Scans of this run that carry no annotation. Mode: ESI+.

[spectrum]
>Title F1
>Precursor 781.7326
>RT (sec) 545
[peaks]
88.114	66
89.117	7
521.457	16
522.460	35
523.473	6
524.475	9
549.487	33
550.489	100
577.520	12
578.519	41

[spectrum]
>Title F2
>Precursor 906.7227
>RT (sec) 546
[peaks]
277.217	15
573.487	17
577.518	100
589.482	58
599.504	25
615.498	80
853.728	22
855.743	54
871.738	50
888.764	21

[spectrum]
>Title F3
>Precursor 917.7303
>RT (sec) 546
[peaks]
599.503	13
600.506	23
601.519	12
602.522	20
604.536	3
864.750	5
881.758	4
882.760	100
900.771	4

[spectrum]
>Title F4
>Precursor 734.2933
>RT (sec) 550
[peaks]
435.340	5
437.340	10
437.362	20
461.373	56
463.371	21
489.398	8
523.473	6
534.526	6
551.500	100

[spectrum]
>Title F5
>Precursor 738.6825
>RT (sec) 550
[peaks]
438.367	69
439.373	95
440.383	74
441.386	62
464.383	78
465.387	100
520.445	69
521.449	97
551.495	64
577.512	91

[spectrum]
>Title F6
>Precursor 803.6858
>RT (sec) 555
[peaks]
59.064	6
491.409	6
530.396	3
563.500	4
575.509	4
576.506	10
785.738	7
786.602	5
786.642	12
803.677	100

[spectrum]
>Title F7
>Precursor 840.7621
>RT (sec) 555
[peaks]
523.472	19
525.480	7
549.488	100
551.504	95
566.487	17
567.490	25
577.518	8
595.521	7
805.728	14
823.733	22

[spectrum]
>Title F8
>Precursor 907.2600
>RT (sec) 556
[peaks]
429.085	14
577.521	30
578.523	17
589.514	18
591.519	14
603.531	15
615.497	17
633.513	15
871.760	65
907.257	100

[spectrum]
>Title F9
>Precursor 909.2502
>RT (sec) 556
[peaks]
575.503	31
577.518	100
591.498	25
597.485	8
599.497	8
601.517	66
617.513	38
857.755	26
873.756	10
909.259	16

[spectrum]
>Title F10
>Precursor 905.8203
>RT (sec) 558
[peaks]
577.518	12
588.509	13
590.519	15
603.529	19
604.535	33
605.510	22
606.514	36
632.497	12
870.761	100
888.757	19

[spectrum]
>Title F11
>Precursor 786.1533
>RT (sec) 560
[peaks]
88.117	11
89.116	16
250.251	25
465.406	13
488.487	100
524.492	32
525.483	40
526.502	17
575.511	10
603.520	11

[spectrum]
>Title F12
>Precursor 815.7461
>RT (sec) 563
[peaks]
517.423	59
518.427	100
519.440	57
520.442	97
544.443	28
572.473	27
597.485	29
598.489	83
600.505	53
798.665	91

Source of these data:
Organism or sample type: Homo sapiens
Material: white adipose tissue
Method: positive ion mode
Dose: 1 uM
Time: 7 days
Data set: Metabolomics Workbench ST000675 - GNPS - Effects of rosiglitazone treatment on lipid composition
